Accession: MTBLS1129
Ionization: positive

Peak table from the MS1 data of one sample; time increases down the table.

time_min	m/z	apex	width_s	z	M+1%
8.25	610.578	5.4e3	3	1	42
8.26	247.167	5.9e3	27	-	-
8.26	164.118	3.6e3	59	-	-
8.26	133.063	2.6e3	2	-	-
8.26	747.599	4.4e3	3	-	-
8.26	421.230	3.1e3	17	-	-
8.26	226.948	2.1e3	3	-	-
8.27	460.271	2.5e3	1	-	-
8.28	166.105	7.9e3	45	-	-
8.28	152.084	2.4e3	2	-	-
8.28	873.537	2.1e3	22	-	-
8.28	429.333	2.4e3	16	-	-
8.29	311.311	5.1e3	7	-	-
8.29	158.964	2.7e3	54	-	-
8.29	315.185	2.1e3	6	-	-
8.29	793.562	2.0e3	14	-	-
8.29	336.323	5.0e3	3	-	-
8.29	235.043	2.9e3	3	-	-
8.29	890.524	2.6e3	9	-	-
8.29	382.320	2.4e3	25	-	-
8.29	126.066	2.2e3	7	-	-
8.29	167.988	2.2e3	4	-	-
8.29	451.290	2.0e3	3	-	-
8.30	354.284	7.6e3	72	-	-
8.30	742.535	2.9e3	5	-	-
8.30	753.533	2.7e3	3	-	-
8.30	769.582	2.4e3	3	-	-
8.30	677.553	2.0e3	10	-	-
8.30	665.583	6.8e3	4	1	48
8.30	165.112	5.1e3	63	-	-
8.30	230.141	4.0e3	17	-	-
8.30	821.524	2.4e3	6	-	-
8.30	551.328	2.1e3	12	1	49
8.31	748.520	2.6e3	7	-	-
8.32	850.548	6.0e3	14	1	50
8.32	133.066	2.8e3	2	-	-
8.32	779.541	3.9e3	4	-	-
8.32	515.358	2.9e3	16	-	-
8.32	421.224	2.7e3	3	-	-
8.32	460.273	2.4e3	12	-	-
8.33	282.281	2.3e3	2	-	-
8.33	846.538	2.2e3	4	-	-
8.33	231.132	2.0e3	3	-	-
8.33	701.406	2.3e3	10	-	-
8.35	247.163	4.9e3	3	-	-
8.35	534.393	2.0e3	4	-	-
8.35	358.140	2.0e3	7	-	-
8.35	312.091	6.6e3	4	-	-
8.35	158.154	3.5e3	105	-	-
8.35	812.611	3.4e3	6	-	-
8.35	166.985	2.2e3	17	-	-
8.35	824.535	2.1e3	12	-	-
8.35	608.397	2.0e3	7	-	-
8.36	341.302	2.3e3	5	-	-
8.36	473.361	2.3e3	2	-	-
8.36	344.062	2.0e3	4	-	-
8.36	686.437	6.7e3	14	-	-
8.36	721.643	5.8e3	5	1	52
8.36	747.596	3.3e3	5	-	-
8.37	247.167	5.4e3	9	-	-
8.37	349.182	4.4e3	47	-	-
8.37	607.389	4.1e3	13	1	46
8.37	508.579	2.5e3	6	1	44
8.37	292.119	2.2e3	2	-	-
8.37	701.406	2.2e3	4	-	-
8.37	534.386	2.1e3	2	-	-
8.37	133.074	2.9e3	13	-	-
8.37	174.103	2.0e3	3	-	-
8.38	746.600	7.9e3	13	-	-
8.38	239.149	2.3e3	2	-	-
8.38	98.071	2.3e3	43	-	-
8.39	357.137	8.1e3	80	-	-
8.39	516.384	5.5e3	17	-	-
8.39	218.151	4.0e3	2	-	-
8.39	231.135	2.4e3	5	-	-
8.39	829.540	2.4e3	8	-	-
8.39	245.099	3.1e3	4	-	-
8.39	176.118	2.8e3	93	-	-
8.40	272.152	3.0e3	2	-	-
8.40	271.154	2.9e3	5	-	-
8.40	311.312	2.5e3	3	-	-
8.40	766.568	7.5e3	21	-	-
8.40	828.537	4.9e3	3	-	-
8.40	706.594	4.0e3	4	-	-
8.41	429.340	2.2e3	2	-	-
8.41	152.082	2.9e3	3	-	-
8.41	399.248	2.3e3	15	-	-
8.42	248.055	5.2e3	13	-	-
8.42	605.439	3.4e3	2	-	-
8.42	245.102	2.4e3	3	-	-
8.42	282.277	2.1e3	5	-	-
8.42	400.308	3.0e3	4	-	-
8.42	186.984	2.6e3	8	-	-
8.42	384.309	2.3e3	3	-	-
8.43	752.525	4.7e3	5	-	-
8.43	421.228	2.1e3	6	-	-
8.43	776.585	5.1e3	2	-	-
8.44	236.070	7.5e3	11	-	-
8.44	776.576	5.1e3	3	-	-
8.44	292.114	3.3e3	28	-	-
8.44	426.218	2.2e3	6	-	-
8.44	283.175	2.2e3	2	-	-
8.44	145.983	2.1e3	9	-	-
8.45	638.605	3.8e3	4	-	-
8.45	794.593	3.0e3	10	-	-
8.45	306.129	2.9e3	31	-	-
8.45	820.517	2.7e3	2	-	-
8.45	607.383	2.5e3	2	-	-
8.46	737.514	5.8e3	4	1	53
8.46	245.099	3.2e3	3	-	-
8.46	191.127	2.3e3	6	-	-
8.46	362.237	2.0e3	16	-	-
8.46	337.110	2.0e3	7	-	-
8.46	190.107	3.3e3	3	-	-
8.46	235.043	2.9e3	8	-	-
8.47	828.539	3.7e3	9	-	-
8.48	248.055	4.3e3	2	-	-
8.48	515.353	2.7e3	5	-	-
8.48	353.144	2.7e3	52	-	-
8.48	239.149	2.5e3	9	-	-
8.49	312.152	2.8e3	21	-	-
8.49	672.536	2.5e3	4	-	-
8.49	604.436	2.2e3	11	-	-
8.49	333.154	2.0e3	4	-	-
8.50	831.563	4.5e3	12	-	-
8.50	628.510	4.2e3	4	1	42
8.50	190.112	3.2e3	3	-	-
8.51	167.990	4.5e3	13	-	-
8.51	339.344	3.5e3	8	-	-
8.51	122.095	3.2e3	3	-	-
8.51	512.425	7.6e3	4	1	35
8.51	584.485	6.3e3	4	1	35
8.51	811.595	5.0e3	14	-	-
8.51	143.958	3.0e3	17	-	-
8.51	384.306	2.1e3	7	-	-
8.51	820.518	2.0e3	6	-	-
8.52	540.459	6.4e3	4	1	36
8.52	215.092	3.3e3	4	-	-
8.52	284.292	2.4e3	3	-	-
8.52	468.409	2.1e3	4	-	-
8.52	271.154	4.4e3	7	-	-
8.52	235.043	3.2e3	5	-	-
8.52	792.583	2.8e3	2	-	-
8.52	400.305	2.4e3	18	-	-
8.53	767.569	2.7e3	13	-	-
8.53	426.218	2.2e3	10	-	-
8.53	230.141	3.9e3	13	-	-
8.53	752.512	2.8e3	2	1	38
8.53	126.066	2.1e3	12	-	-
8.53	228.270	2.0e3	21	-	-
8.53	315.185	2.0e3	18	-	-
8.54	560.414	2.4e3	3	-	-
8.55	166.105	8.3e3	8	-	-
8.55	754.539	4.9e3	2	-	-
8.55	744.578	3.9e3	11	-	-
8.55	164.117	3.7e3	61	-	-
8.55	344.230	2.1e3	7	-	-
8.56	151.092	2.6e3	9	-	-
8.56	283.175	2.3e3	1	-	-
8.56	175.097	2.7e3	32	-	-
8.56	174.101	2.3e3	19	-	-
8.57	204.121	2.3e3	12	-	-
8.57	191.127	2.0e3	15	-	-
8.58	167.035	4.3e3	3	-	-
8.58	218.148	3.4e3	3	-	-
8.58	792.578	2.2e3	8	-	-
8.58	113.132	2.0e3	3	-	-
8.58	772.623	2.0e3	3	-	-
8.58	807.572	7.7e3	4	-	-
8.58	429.239	6.5e3	3	1	31
8.58	162.103	5.0e3	25	-	-
8.58	121.028	4.5e3	4	-	-
8.58	139.096	3.3e3	71	-	-
8.58	755.532	2.3e3	5	-	-
8.58	145.985	2.0e3	26	-	-
8.59	190.107	3.5e3	13	-	-
8.59	134.071	2.0e3	33	-	-
8.59	550.626	8.3e3	6	1	44
8.59	215.093	3.1e3	27	-	-
8.59	730.541	2.0e3	4	-	-
8.60	165.112	4.8e3	25	-	-
8.60	713.442	2.0e3	12	-	-
8.60	757.553	2.6e3	4	-	-
8.61	133.074	2.9e3	12	-	-
8.61	236.070	6.0e3	4	-	-
8.61	560.417	2.1e3	7	-	-
8.62	781.551	8.5e3	33	-	-
8.62	472.364	3.5e3	10	-	-
8.64	472.355	3.0e3	3	-	-
8.64	152.084	2.6e3	3	-	-
8.65	754.531	7.4e3	22	1	37
8.65	220.023	6.5e3	10	-	-
8.65	300.095	2.3e3	13	-	-
8.65	459.303	5.9e3	3	-	-
8.65	533.386	4.9e3	16	-	-
8.65	504.359	4.4e3	4	-	-
8.65	155.154	2.1e3	67	-	-
8.65	481.281	2.1e3	5	-	-
8.65	333.155	2.0e3	5	-	-
8.66	218.148	2.8e3	2	-	-
8.66	320.149	2.0e3	20	-	-
8.66	403.239	2.8e3	4	-	-
8.66	471.336	2.0e3	5	-	-
8.67	538.340	4.0e3	11	1	17
8.67	167.091	1.9e3	3	-	-
8.67	236.070	5.7e3	9	-	-
8.67	516.392	2.0e3	4	-	-
8.68	204.121	2.3e3	3	-	-
8.68	151.090	2.1e3	12	-	-
8.69	185.117	6.3e3	2	-	-
8.69	230.144	3.1e3	2	-	-
8.69	344.234	2.0e3	3	-	-
8.70	218.151	2.7e3	3	-	-
8.70	271.158	2.5e3	3	-	-
8.70	149.082	5.5e3	17	-	-
8.70	248.055	4.9e3	17	-	-
8.70	756.551	4.4e3	5	-	-
8.70	489.360	3.1e3	14	-	-
8.71	100.075	3.5e3	123	-	-
8.71	152.083	2.8e3	3	-	-
8.72	312.159	2.0e3	5	-	-
8.72	239.149	2.5e3	8	-	-
8.72	708.482	2.3e3	5	-	-
8.74	321.314	3.8e3	4	-	-
8.74	245.102	2.1e3	2	-	-
8.75	190.104	2.4e3	2	-	-
8.77	230.141	3.3e3	3	-	-
8.77	204.122	2.3e3	12	-	-
8.77	235.046	3.4e3	3	-	-
8.78	494.318	3.4e3	4	-	-
8.78	414.270	3.0e3	4	-	-
8.78	762.584	2.5e3	13	-	-
8.81	220.023	6.1e3	5	1	15
8.81	190.107	2.7e3	20	-	-
8.82	472.359	2.3e3	7	-	-
8.82	239.145	2.1e3	2	-	-
8.83	560.499	8.2e3	9	1	36
8.83	785.581	5.1e3	5	-	-
8.83	248.055	4.6e3	5	-	-
8.83	166.107	7.1e3	2	-	-
8.84	191.127	2.5e3	6	-	-
8.84	188.960	2.1e3	3	-	-
8.84	133.074	2.2e3	6	-	-
8.85	235.040	2.8e3	2	-	-
8.85	349.186	2.5e3	10	-	-
8.85	441.296	5.2e3	8	1	29
8.85	236.070	4.0e3	2	-	-
8.85	419.311	3.3e3	3	1	34
8.85	577.408	2.3e3	2	-	-
8.85	427.303	2.0e3	27	-	-
8.86	218.148	2.1e3	3	-	-
8.86	807.568	3.0e3	7	-	-
8.87	236.073	3.9e3	6	-	-
8.88	218.151	2.6e3	7	-	-
8.88	450.293	2.6e3	11	-	-
8.88	152.117	2.3e3	3	-	-
8.89	166.108	6.2e3	3	-	-
8.89	406.268	2.6e3	9	-	-
8.89	98.071	2.4e3	21	-	-
8.90	419.314	2.4e3	4	-	-
8.91	787.605	3.0e3	1	-	-
8.91	788.620	2.5e3	11	-	-
8.92	488.356	6.0e3	63	-	-
8.92	339.353	2.1e3	3	-	-
8.93	230.138	2.2e3	3	-	-
8.94	248.055	4.0e3	4	-	-
8.94	787.595	3.1e3	4	-	-
8.95	804.543	2.4e3	8	-	-
8.95	133.072	2.1e3	6	-	-
8.95	166.104	6.5e3	7	-	-
8.96	165.113	3.7e3	18	-	-
8.96	152.084	2.3e3	3	-	-
8.97	349.180	2.4e3	5	-	-
8.98	229.142	6.5e3	6	-	-
9.00	167.993	8.5e3	2	-	-
9.00	316.929	8.1e3	4	-	-
9.00	310.307	7.6e3	1	-	-
9.00	318.925	3.7e3	3	-	-
9.00	311.311	3.3e3	1	-	-
9.00	122.096	3.2e3	8	-	-
9.00	225.194	2.6e3	3	-	-
9.00	104.954	2.6e3	3	-	-
9.01	425.213	5.9e3	22	-	-
9.01	158.026	5.2e3	99	-	-
9.01	733.551	3.8e3	13	-	-
9.01	787.606	3.5e3	2	-	-
9.01	247.163	2.5e3	7	-	-
9.01	218.148	2.0e3	2	-	-
9.02	785.584	4.3e3	23	-	-
9.02	754.533	3.4e3	8	-	-
9.02	383.203	2.9e3	3	-	-
9.02	354.283	2.7e3	43	-	-
9.02	762.587	2.1e3	14	-	-
9.02	166.106	6.5e3	4	-	-
9.02	455.314	2.2e3	7	1	32
9.03	217.104	8.3e3	5	-	-
9.03	810.589	2.4e3	2	-	-
9.03	406.263	2.2e3	12	-	-
9.03	220.023	5.9e3	13	-	-
9.03	807.567	2.7e3	9	-	-
9.04	133.074	2.0e3	2	-	-
9.05	577.411	2.0e3	3	-	-
9.05	230.138	2.3e3	3	-	-
9.06	664.454	2.2e3	3	-	-
9.06	126.066	2.1e3	9	-	-
9.07	248.055	3.6e3	9	-	-
9.07	188.957	3.2e3	15	-	-
9.08	787.600	3.3e3	16	-	-
9.10	810.591	2.2e3	4	-	-
9.11	217.107	8.0e3	3	-	-
9.11	809.585	2.2e3	6	-	-
9.11	171.149	2.0e3	12	-	-
9.12	184.985	2.9e3	43	-	-
9.12	230.141	2.4e3	3	-	-
9.13	184.076	3.2e3	1	-	-
9.14	190.107	2.4e3	2	-	-
9.14	235.040	2.3e3	4	-	-
9.15	261.130	6.2e3	5	-	-
9.15	754.531	2.6e3	14	-	-
9.15	733.556	2.3e3	9	-	-
9.16	152.082	2.2e3	12	-	-
9.16	808.574	4.2e3	2	-	-
9.17	270.279	2.6e3	3	-	-
9.17	625.396	2.6e3	3	-	-
9.17	383.207	1.9e3	3	-	-
9.19	215.094	2.1e3	6	-	-
9.19	218.151	2.0e3	3	-	-
9.19	236.070	3.4e3	10	-	-
9.19	218.145	2.2e3	5	-	-
9.20	190.104	2.2e3	3	-	-
9.21	188.958	3.1e3	5	-	-
9.22	248.055	3.5e3	4	-	-
9.24	235.040	2.2e3	5	-	-
9.26	270.282	2.5e3	4	-	-
9.27	808.576	4.1e3	12	-	-
9.28	220.026	5.3e3	5	1	19
9.29	261.130	7.4e3	8	-	-
9.29	126.065	2.3e3	3	-	-
9.30	732.557	3.7e3	3	-	-
9.31	217.104	8.5e3	13	-	-
9.32	785.583	2.7e3	12	-	-
9.32	190.109	2.2e3	6	-	-
9.33	248.055	3.3e3	2	-	-
9.33	533.383	2.0e3	6	-	-
9.34	133.072	2.0e3	6	-	-
9.35	152.117	2.6e3	6	-	-
9.35	809.576	2.2e3	7	-	-
9.35	236.070	3.8e3	3	-	-
9.35	248.059	3.3e3	4	-	-
9.35	139.096	3.1e3	43	-	-
9.35	195.157	2.0e3	16	-	-
9.36	151.092	2.0e3	2	-	-
9.36	245.096	2.0e3	4	-	-
9.36	783.559	3.5e3	4	-	-
9.36	625.395	2.8e3	3	-	-
9.40	247.167	2.3e3	4	-	-
9.41	229.139	6.6e3	3	-	-
9.41	229.142	6.5e3	3	-	-
9.41	139.099	2.6e3	3	-	-
9.41	167.099	2.0e3	6	-	-
9.42	450.290	2.9e3	17	-	-
9.43	133.074	2.2e3	9	-	-
9.44	248.055	3.4e3	1	-	-
9.44	190.957	3.1e3	48	-	-
9.45	215.092	2.0e3	2	-	-
9.45	220.023	5.7e3	14	-	-
9.46	235.043	2.3e3	4	-	-
9.46	810.584	2.2e3	2	-	-
9.47	247.167	2.5e3	2	-	-
9.47	808.581	4.3e3	3	-	-
9.48	230.141	2.7e3	10	-	-
9.50	316.930	8.3e3	2	-	-
9.50	310.305	4.4e3	2	-	-
9.50	122.096	3.6e3	40	-	-
9.50	225.195	3.5e3	1	-	-
9.50	382.315	2.7e3	2	-	-
9.50	270.043	2.6e3	2	-	-
9.50	243.884	2.2e3	4	-	-
9.50	132.101	2.1e3	23	-	-
9.51	759.566	5.8e3	3	-	-
9.51	808.575	4.7e3	14	1	50
9.51	783.565	3.9e3	23	-	-
9.51	450.289	3.6e3	15	1	19
9.51	188.958	3.3e3	30	-	-
9.51	406.263	3.0e3	25	-	-
9.51	145.987	2.0e3	4	-	-
9.52	166.104	8.3e3	37	-	-
9.52	581.365	5.9e3	48	1	34
9.52	165.116	3.8e3	3	-	-
9.52	625.389	3.6e3	39	-	-
9.52	190.956	3.4e3	22	-	-
9.52	732.548	3.0e3	18	-	-
9.52	155.153	2.2e3	22	1	16
9.52	90.507	2.0e3	31	-	-
9.52	229.142	8.2e3	4	-	-
9.52	162.102	4.4e3	63	-	-
9.52	787.600	2.8e3	36	-	-
9.52	204.124	2.2e3	47	-	-
9.53	494.314	3.5e3	21	-	-
9.53	190.109	3.3e3	5	-	-
